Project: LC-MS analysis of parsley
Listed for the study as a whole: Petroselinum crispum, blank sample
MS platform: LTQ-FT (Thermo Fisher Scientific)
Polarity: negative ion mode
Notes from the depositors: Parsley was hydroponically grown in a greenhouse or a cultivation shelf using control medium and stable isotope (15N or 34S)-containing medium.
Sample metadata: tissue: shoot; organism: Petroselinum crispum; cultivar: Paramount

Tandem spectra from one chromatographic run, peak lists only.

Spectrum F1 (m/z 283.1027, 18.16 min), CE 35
171.0611 4
237.1317 100
239.1761 16
265.0965 9
266.2326 5
268.0355 31

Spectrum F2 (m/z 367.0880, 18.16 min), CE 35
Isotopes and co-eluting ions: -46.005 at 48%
114.9191 6
174.9229 100
191.0295 10
255.1377 5
273.2762 5
279.2688 7
295.0303 4
306.8857 12
321.2825 21
324.9608 4
330.8870 7
347.0451 7
349.0603 26

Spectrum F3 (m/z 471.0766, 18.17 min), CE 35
341.1537 69
387.1672 32
425.0267 100

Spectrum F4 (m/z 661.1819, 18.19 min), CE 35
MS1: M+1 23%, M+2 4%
435.1945 7
453.3469 5
471.2305 90
472.3085 45
495.3003 10
513.2442 13
514.2872 10
567.2914 8
568.2906 11
585.2475 26
586.3496 33
601.3187 15
602.2488 6
619.3992 15
620.3494 14
629.2861 100
630.3335 82
643.2601 28
644.2599 16

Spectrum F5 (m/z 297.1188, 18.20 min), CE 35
251.1922 100
253.0955 12

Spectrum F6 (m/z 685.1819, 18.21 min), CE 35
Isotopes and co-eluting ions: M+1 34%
303.1505 4
320.9867 10
345.0524 9
363.1949 5
521.2924 13
522.4241 8
540.0266 5
581.2220 6
582.3024 23
625.1404 9
626.3552 19
643.9958 4
667.2463 41
668.2880 100

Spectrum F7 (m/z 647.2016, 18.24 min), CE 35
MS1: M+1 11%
265.1501 22
283.2661 10
379.1735 12
397.2888 29
415.2793 21
493.2266 4
511.2542 8
529.3706 7
553.2005 6
555.3401 14
569.4377 6
586.4710 9
587.4031 63
605.3433 100
615.3432 60
629.3616 5

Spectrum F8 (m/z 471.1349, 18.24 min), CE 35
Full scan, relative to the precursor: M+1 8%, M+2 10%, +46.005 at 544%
341.2370 47
387.0023 37
424.4530 7
425.1002 100

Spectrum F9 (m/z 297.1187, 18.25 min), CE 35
143.0922 6
212.9772 5
251.1637 100
253.1519 20
279.1464 7

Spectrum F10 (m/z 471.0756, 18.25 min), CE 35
341.2396 64
387.0591 34
425.0302 100

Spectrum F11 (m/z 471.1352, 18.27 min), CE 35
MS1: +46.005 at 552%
341.1335 43
386.9635 42
424.9768 100

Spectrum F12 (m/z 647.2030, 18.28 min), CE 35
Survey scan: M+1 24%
246.2007 4
265.2659 18
283.1948 5
379.2710 10
397.2971 11
415.2217 22
471.1959 4
511.1821 4
517.3413 7
529.3689 6
586.8206 11
587.4263 71
605.3464 100
615.3582 45
627.9498 9
